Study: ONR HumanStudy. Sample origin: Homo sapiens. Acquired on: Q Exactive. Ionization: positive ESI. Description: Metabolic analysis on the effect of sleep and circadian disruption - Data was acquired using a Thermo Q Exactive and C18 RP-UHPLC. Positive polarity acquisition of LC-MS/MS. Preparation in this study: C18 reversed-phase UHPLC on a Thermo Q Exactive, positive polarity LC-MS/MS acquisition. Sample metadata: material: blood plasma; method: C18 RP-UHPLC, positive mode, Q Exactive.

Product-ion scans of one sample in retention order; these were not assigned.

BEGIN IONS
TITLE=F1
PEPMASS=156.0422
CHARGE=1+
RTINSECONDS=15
156.042 100
74.096 18
130.063 12
110.071 6
98.919 2
112.052 2
96.968 1
96.922 1
75.100 1
131.066 1
140.143 1
END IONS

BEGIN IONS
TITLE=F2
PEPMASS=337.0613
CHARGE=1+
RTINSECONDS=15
337.061 100
96.922 78
204.024 28
80.948 21
82.945 19
132.003 15
279.055 15
203.077 13
175.045 8
138.053 7
247.066 7
90.976 6
164.029 6
221.087 6
217.056 6
233.050 5
164.930 5
98.919 5
END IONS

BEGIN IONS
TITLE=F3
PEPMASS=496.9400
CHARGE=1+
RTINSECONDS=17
403.007 100
80.948 43
460.966 25
82.945 21
112.896 13
207.014 11
381.020 9
404.010 9
198.862 8
96.922 7
191.040 7
114.893 6
462.962 5
135.004 5
196.868 5
203.053 4
254.823 4
200.859 4
END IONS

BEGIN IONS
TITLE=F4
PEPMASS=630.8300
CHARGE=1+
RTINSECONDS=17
337.061 100
338.064 84
112.896 69
96.922 56
114.893 32
403.007 30
98.919 27
339.067 26
418.982 21
315.079 21
476.939 15
316.082 14
80.948 14
207.014 13
180.904 11
396.991 11
478.937 9
191.040 9
END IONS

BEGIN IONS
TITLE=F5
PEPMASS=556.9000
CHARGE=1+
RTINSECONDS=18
403.007 100
460.966 23
80.948 19
462.964 19
96.922 18
404.011 14
112.896 13
315.078 10
381.024 9
520.924 8
135.003 7
191.043 7
207.014 7
114.893 7
82.946 7
164.930 6
376.016 5
98.919 5
END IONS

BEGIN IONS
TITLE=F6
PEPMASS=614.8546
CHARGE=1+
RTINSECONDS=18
403.007 100
112.896 99
337.061 66
315.079 65
96.922 63
80.948 57
396.995 56
280.096 45
164.930 44
381.024 43
114.893 42
221.022 34
104.107 32
460.966 32
279.057 29
207.017 27
191.040 26
203.053 25
END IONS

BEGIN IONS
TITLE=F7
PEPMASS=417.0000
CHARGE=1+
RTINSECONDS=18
381.025 100
199.991 28
382.028 11
255.032 9
359.043 9
323.019 7
337.035 6
269.047 5
62.982 4
353.031 3
END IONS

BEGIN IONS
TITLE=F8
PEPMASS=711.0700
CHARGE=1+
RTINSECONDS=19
315.079 100
375.017 61
353.035 60
337.061 34
112.896 17
316.082 14
359.044 11
331.055 10
376.019 9
711.070 9
418.983 8
204.024 8
354.040 7
338.070 6
203.079 5
397.001 5
114.894 5
203.056 4
END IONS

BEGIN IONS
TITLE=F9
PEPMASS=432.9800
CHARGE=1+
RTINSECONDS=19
396.999 100
337.061 36
398.002 11
359.044 7
315.079 6
399.000 6
80.948 5
135.003 4
204.024 4
279.060 2
203.080 2
END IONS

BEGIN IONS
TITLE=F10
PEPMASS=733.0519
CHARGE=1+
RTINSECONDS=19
315.079 100
396.999 24
353.036 17
375.017 16
112.896 15
359.045 13
316.088 9
337.067 8
733.058 8
331.056 7
114.894 6
269.050 6
96.922 4
403.013 4
219.052 3
257.077 3
418.988 3
360.054 3
END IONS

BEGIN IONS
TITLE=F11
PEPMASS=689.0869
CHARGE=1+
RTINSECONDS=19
353.035 100
315.079 81
396.998 25
354.038 13
337.061 11
316.082 8
355.035 8
331.052 6
398.003 3
689.085 3
182.042 3
257.074 2
END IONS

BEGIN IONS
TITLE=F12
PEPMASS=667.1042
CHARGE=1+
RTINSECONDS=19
375.016 100
315.079 61
331.053 19
376.019 14
316.082 7
377.016 5
353.036 4
332.056 3
END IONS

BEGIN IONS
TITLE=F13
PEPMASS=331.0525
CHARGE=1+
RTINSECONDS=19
331.053 100
287.054 11
243.065 8
225.058 6
305.064 5
269.043 4
56.965 3
199.079 2
181.065 2
261.079 2
125.109 2
217.089 2
288.062 1
164.932 1
164.024 1
211.071 1
231.067 1
201.057 1
END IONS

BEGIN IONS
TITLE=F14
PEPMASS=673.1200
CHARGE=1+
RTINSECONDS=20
337.061 100
315.079 59
381.025 35
338.064 14
316.082 8
199.990 8
204.024 8
382.029 6
673.116 5
359.042 4
203.077 4
279.055 4
337.006 4
315.044 3
160.062 3
217.059 2
255.036 2
221.091 2
END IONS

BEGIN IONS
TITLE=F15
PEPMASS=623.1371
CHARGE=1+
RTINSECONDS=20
331.044 100
287.054 36
305.065 16
243.065 15
332.047 13
225.054 12
269.044 9
315.078 5
261.075 4
349.056 4
288.058 4
199.076 3
333.048 3
END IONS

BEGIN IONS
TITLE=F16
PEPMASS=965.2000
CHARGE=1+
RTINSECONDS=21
315.079 100
337.061 69
381.025 25
338.065 7
673.128 5
316.084 5
293.099 4
204.026 4
331.055 4
635.600 3
629.834 3
651.978 3
62.918 2
END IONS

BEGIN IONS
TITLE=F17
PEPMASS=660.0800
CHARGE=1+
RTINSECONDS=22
315.079 100
316.082 14
369.003 10
276.144 4
182.042 4
315.027 3
257.078 2
END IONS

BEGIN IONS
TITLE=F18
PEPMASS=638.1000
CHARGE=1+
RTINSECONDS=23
160.060 100
293.097 61
132.066 30
294.100 9
276.144 8
161.064 7
247.096 4
88.040 3
293.067 2
END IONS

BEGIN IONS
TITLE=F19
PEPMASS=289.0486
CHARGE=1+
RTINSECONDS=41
261.054 100
279.064 34
217.068 16
262.058 14
235.078 10
192.036 9
84.960 7
243.046 7
261.029 5
174.024 5
215.052 4
267.886 3
237.909 3
222.047 3
206.051 2
56.965 2
132.083 2
END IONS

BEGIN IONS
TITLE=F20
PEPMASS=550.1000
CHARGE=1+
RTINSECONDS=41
188.070 100
205.097 35
146.060 17
189.075 13
302.023 8
346.015 8
112.100 4
278.979 2
159.092 2
END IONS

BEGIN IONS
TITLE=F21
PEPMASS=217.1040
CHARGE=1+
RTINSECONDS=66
194.944 100
200.128 27
172.953 21
217.105 21
195.943 13
193.948 10
212.958 7
190.965 6
176.935 5
102.056 5
155.072 4
111.045 4
154.943 4
189.089 2
END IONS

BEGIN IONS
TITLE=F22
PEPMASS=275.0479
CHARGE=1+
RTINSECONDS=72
275.048 100
234.951 21
139.984 7
211.931 7
257.970 2
232.930 2
252.918 2
208.048 2
229.930 1
239.242 1
87.093 1
134.941 1
END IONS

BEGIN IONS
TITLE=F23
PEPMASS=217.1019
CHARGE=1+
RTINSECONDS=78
194.944 100
144.081 47
200.128 28
217.105 20
172.953 17
195.944 10
212.955 10
193.947 9
145.085 7
154.944 6
184.020 6
176.935 5
190.965 5
155.072 4
193.024 2
176.973 2
END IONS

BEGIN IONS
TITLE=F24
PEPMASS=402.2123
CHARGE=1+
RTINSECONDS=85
202.108 100
402.210 40
123.118 22
145.051 17
203.112 7
175.198 5
342.915 5
81.070 5
59.088 4
END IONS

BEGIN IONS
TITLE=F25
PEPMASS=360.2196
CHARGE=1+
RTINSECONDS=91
146.098 100
360.219 45
123.118 30
145.104 9
102.092 9
320.903 9
128.088 8
259.075 7
83.058 5
90.065 4
END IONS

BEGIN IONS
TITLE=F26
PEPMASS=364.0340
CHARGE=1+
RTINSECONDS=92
274.039 100
275.045 11
57.071 10
149.025 7
END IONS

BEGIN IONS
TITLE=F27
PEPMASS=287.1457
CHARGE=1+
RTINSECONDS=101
287.146 100
90.977 23
263.908 17
86.097 13
265.897 8
237.912 7
220.936 6
84.960 5
242.790 5
70.003 4
END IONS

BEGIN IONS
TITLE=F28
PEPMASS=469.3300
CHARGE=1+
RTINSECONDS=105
168.138 100
102.091 38
469.337 21
169.142 11
252.010 5
127.901 4
99.058 4
108.882 4
END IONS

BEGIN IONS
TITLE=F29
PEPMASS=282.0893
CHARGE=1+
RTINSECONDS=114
206.039 100
124.087 66
158.007 43
282.089 38
108.044 30
207.043 23
125.091 17
92.049 13
205.047 13
109.048 9
159.010 9
204.044 7
213.113 7
157.015 6
122.071 5
93.053 4
68.050 4
214.117 3
END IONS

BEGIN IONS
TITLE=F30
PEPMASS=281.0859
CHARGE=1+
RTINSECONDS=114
206.039 100
281.086 83
124.087 82
205.047 71
204.044 57
158.007 43
108.044 40
125.091 33
156.011 29
92.049 25
157.015 25
109.048 15
214.117 9
207.042 9
93.053 9
213.114 8
122.071 5
68.050 3
END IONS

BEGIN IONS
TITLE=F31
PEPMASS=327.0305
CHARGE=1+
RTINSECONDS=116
262.989 100
199.028 90
280.999 75
181.017 39
286.005 21
263.904 16
244.979 12
304.015 12
217.042 11
263.996 9
282.006 8
200.034 7
163.009 6
262.964 5
206.013 5
224.024 5
299.013 3
264.988 3
END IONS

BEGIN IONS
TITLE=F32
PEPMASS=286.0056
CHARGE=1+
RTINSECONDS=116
199.028 100
262.989 78
281.000 66
181.020 39
217.041 13
200.035 13
244.982 12
263.908 5
201.045 4
183.035 4
244.940 4
263.998 4
282.006 4
184.006 3
264.992 3
97.871 3
109.102 3
127.123 3
END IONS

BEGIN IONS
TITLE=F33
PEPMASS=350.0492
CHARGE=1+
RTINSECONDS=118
262.989 100
199.028 80
280.999 75
181.017 38
286.005 23
304.020 16
263.997 15
244.982 7
217.040 5
163.009 4
299.017 4
319.204 4
278.806 3
212.129 3
226.119 3
157.867 3
146.967 3
74.905 3
END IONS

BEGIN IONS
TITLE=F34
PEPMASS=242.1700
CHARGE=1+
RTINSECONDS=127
128.071 100
102.091 21
100.076 14
129.074 8
123.118 6
62.061 3
81.071 2
103.096 2
END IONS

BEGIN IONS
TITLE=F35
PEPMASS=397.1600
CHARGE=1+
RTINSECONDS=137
397.159 100
361.188 2
71.086 2
326.209 1
114.917 1
85.980 1
END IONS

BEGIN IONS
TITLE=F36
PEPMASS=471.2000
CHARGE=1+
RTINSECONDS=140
471.197 100
311.080 27
156.077 21
108.044 17
353.098 15
435.227 7
156.013 7
218.027 5
254.106 5
124.041 5
318.066 4
85.029 3
122.061 2
245.106 2
145.051 2
243.092 1
112.960 1
59.028 1
END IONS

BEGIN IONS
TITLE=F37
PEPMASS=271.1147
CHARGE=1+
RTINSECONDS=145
271.115 100
95.086 1
81.070 1
123.118 1
195.140 1
97.102 1
109.102 1
END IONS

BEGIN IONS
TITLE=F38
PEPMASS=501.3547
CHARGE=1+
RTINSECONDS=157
102.091 100
501.354 33
123.117 13
118.087 11
264.271 7
103.095 6
84.081 5
184.172 3
128.108 2
124.113 2
302.196 2
81.070 2
END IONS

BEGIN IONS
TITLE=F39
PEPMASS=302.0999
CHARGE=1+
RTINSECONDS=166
256.100 100
255.112 49
194.944 39
212.954 28
228.105 23
257.102 20
102.092 13
202.110 13
217.960 11
227.121 10
123.118 10
200.094 10
162.057 9
284.188 9
256.123 8
237.911 8
283.111 8
112.101 8
END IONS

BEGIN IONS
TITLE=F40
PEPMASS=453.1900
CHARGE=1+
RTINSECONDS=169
453.186 100
413.272 3
160.085 3
342.804 2
293.764 2
END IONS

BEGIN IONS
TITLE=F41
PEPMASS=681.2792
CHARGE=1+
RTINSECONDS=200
299.143 100
429.175 41
184.076 26
152.072 15
300.145 11
321.966 7
369.097 7
475.176 7
119.952 7
END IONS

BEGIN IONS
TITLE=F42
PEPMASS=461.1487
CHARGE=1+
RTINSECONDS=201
415.143 100
341.105 41
416.147 31
131.003 7
225.045 6
112.992 6
149.014 5
287.095 5
84.081 4
123.118 4
130.994 4
81.070 4
95.019 3
58.087 3
END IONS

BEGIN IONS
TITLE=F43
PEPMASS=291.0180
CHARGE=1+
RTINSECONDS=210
133.065 100
268.002 42
160.060 42
132.065 22
55.935 17
224.016 15
286.012 14
183.011 13
194.003 13
134.068 13
228.008 11
210.001 11
223.980 9
225.047 9
269.008 4
196.020 3
225.025 3
226.050 3
END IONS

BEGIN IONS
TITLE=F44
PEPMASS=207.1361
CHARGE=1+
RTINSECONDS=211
84.960 100
143.997 47
102.970 22
125.986 17
120.981 8
162.009 6
207.136 5
203.939 3
184.969 3
115.965 3
END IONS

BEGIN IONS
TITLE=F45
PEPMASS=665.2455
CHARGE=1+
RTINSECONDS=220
188.071 100
315.138 98
315.101 65
233.091 38
316.142 22
269.091 21
333.109 21
189.075 15
316.105 13
291.101 12
205.100 11
232.087 10
101.024 10
162.057 9
187.089 9
184.076 8
215.084 5
443.149 4
END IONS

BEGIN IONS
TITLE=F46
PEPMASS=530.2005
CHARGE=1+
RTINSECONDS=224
443.141 100
425.130 38
172.943 38
190.953 33
195.959 29
444.144 26
213.969 26
407.120 14
154.934 12
426.133 11
345.173 10
363.183 7
327.162 7
445.142 6
466.158 5
408.132 4
461.161 3
443.056 3
END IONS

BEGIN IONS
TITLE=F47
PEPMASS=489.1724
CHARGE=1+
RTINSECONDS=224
443.140 100
425.131 35
444.154 26
172.945 24
190.956 23
426.138 13
345.178 9
363.188 8
407.125 6
195.961 5
172.931 5
89.060 5
154.934 5
434.098 4
209.993 4
445.141 4
249.083 4
86.097 4
END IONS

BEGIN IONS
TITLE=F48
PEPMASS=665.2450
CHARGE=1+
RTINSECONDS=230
315.138 100
315.101 92
188.070 91
233.091 48
443.152 26
333.113 21
511.205 20
184.076 19
316.104 18
269.096 17
316.141 17
172.078 16
529.219 16
215.084 16
205.100 15
162.056 14
101.024 14
160.077 13
END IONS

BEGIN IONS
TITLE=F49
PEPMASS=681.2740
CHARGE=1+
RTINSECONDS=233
299.138 100
429.165 31
152.070 30
300.142 23
184.076 12
411.163 6
430.170 5
443.003 4
620.445 4
521.161 4
241.306 4
174.189 3
260.712 3
334.123 3
226.080 3
199.810 3
END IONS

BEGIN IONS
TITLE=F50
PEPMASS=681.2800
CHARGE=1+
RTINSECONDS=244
299.138 100
429.166 33
300.147 24
152.072 13
184.075 10
300.114 6
430.173 6
400.817 4
511.210 4
271.111 4
369.153 4
172.076 4
87.045 3
104.107 3
169.181 3
265.296 3
89.060 3
81.070 3
END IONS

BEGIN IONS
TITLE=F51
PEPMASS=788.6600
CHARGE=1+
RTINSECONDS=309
184.073 100
185.077 11
86.096 11
125.000 5
186.078 3
104.107 2
60.081 2
END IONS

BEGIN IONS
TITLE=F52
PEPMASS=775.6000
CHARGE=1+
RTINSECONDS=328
184.073 100
185.077 11
86.096 11
125.000 4
186.078 3
60.081 2
END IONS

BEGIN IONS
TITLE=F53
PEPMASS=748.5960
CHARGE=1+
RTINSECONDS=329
184.073 100
185.077 11
86.096 11
125.000 5
186.078 3
60.081 2
END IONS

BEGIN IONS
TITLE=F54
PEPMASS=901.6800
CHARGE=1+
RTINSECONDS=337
184.073 100
86.096 19
146.982 12
125.000 4
185.080 4
83.086 4
69.070 3
57.071 3
60.082 2
97.102 2
END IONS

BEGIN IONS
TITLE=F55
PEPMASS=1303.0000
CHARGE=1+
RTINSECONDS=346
146.982 100
86.096 46
184.076 12
625.529 9
95.086 4
71.086 3
57.071 3
97.102 3
69.071 3
81.070 3
83.086 2
END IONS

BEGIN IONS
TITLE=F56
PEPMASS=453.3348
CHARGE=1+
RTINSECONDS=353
187.036 100
453.333 26
413.266 22
188.043 9
301.145 3
109.103 2
83.087 2
END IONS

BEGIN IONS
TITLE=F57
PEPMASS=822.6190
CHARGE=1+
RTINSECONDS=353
184.073 100
146.982 24
86.096 24
185.077 5
125.000 5
60.081 2
END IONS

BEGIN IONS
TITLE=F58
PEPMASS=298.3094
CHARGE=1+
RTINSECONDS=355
81.070 100
95.085 95
97.101 90
69.070 87
83.086 86
57.070 85
71.086 81
245.226 54
109.101 50
123.117 43
67.054 40
111.117 38
155.143 37
263.237 34
85.101 34
141.128 30
133.103 30
107.086 28
END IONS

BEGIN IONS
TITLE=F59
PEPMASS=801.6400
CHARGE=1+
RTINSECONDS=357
184.073 100
86.096 12
185.077 10
125.000 5
60.081 2
END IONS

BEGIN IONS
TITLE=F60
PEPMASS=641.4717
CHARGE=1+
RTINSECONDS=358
361.232 100
362.235 22
641.473 18
325.210 4
361.170 3
363.245 2
END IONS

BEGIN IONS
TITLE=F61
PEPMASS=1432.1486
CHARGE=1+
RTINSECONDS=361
146.982 100
86.096 70
652.605 22
653.617 10
835.675 10
184.075 9
651.537 4
776.598 4
81.070 3
376.837 3
915.905 3
301.258 3
856.033 3
71.074 3
93.070 2
546.467 2
1286.294 2
337.799 2
END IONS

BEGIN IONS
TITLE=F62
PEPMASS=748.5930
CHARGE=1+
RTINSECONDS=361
184.073 100
86.096 11
185.077 10
125.000 5
186.078 3
END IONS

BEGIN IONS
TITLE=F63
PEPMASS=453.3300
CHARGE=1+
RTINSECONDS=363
187.037 100
453.334 27
188.043 15
57.070 7
89.060 4
71.086 4
85.102 3
277.915 3
104.040 3
125.142 2
150.924 2
END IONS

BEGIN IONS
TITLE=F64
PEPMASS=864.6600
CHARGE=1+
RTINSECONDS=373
184.073 100
86.096 24
146.982 22
264.268 15
265.271 11
185.079 5
125.001 4
521.515 3
END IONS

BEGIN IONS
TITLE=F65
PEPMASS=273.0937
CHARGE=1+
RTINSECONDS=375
273.094 100
150.104 3
88.076 2
70.066 2
247.838 2
87.045 2
68.904 1
73.913 1
END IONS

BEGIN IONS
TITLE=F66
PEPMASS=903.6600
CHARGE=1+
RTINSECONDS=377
184.073 100
86.096 57
146.982 55
652.615 12
187.038 5
185.079 5
125.001 4
57.071 4
653.612 3
431.357 3
814.064 3
93.070 3
104.108 3
478.567 3
654.632 3
87.044 3
69.071 2
60.081 2
END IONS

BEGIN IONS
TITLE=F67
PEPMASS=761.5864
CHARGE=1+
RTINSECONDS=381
184.073 100
86.096 12
185.077 11
125.000 6
60.081 2
186.078 2
END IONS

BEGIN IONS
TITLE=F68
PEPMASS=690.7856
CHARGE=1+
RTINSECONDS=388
690.785 100
184.075 12
382.854 8
119.876 7
126.965 7
620.447 6
67.092 6
206.111 6
188.009 5
END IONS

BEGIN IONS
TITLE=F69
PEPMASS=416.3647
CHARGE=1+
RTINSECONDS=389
151.075 100
416.365 86
191.107 33
150.069 31
152.083 15
192.113 6
164.085 5
177.092 2
122.074 2
END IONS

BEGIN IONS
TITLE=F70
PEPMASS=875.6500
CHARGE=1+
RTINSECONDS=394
184.073 100
86.096 34
146.982 30
81.071 4
185.079 4
125.001 4
184.050 3
71.086 3
60.082 3
57.071 3
95.086 2
END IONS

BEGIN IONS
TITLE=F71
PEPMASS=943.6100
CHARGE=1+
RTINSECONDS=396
146.982 100
86.096 75
184.076 11
625.520 9
761.975 8
748.577 7
624.575 7
749.514 6
457.933 6
608.044 6
437.083 5
72.054 5
134.011 5
65.001 4
END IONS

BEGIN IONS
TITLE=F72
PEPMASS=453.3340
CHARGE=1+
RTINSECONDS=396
187.037 100
453.333 21
188.040 13
END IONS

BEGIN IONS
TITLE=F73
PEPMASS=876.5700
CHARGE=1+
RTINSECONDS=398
184.073 100
146.982 30
86.096 27
125.000 5
185.078 5
184.051 3
95.086 3
81.071 2
END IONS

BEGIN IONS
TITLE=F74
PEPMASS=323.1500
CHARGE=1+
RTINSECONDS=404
323.146 100
87.044 11
251.127 9
69.071 7
255.062 7
57.071 6
282.317 6
180.981 5
71.086 4
83.086 4
89.072 4
262.706 4
106.867 4
202.825 4
231.059 4
91.923 4
60.045 3
63.944 3
END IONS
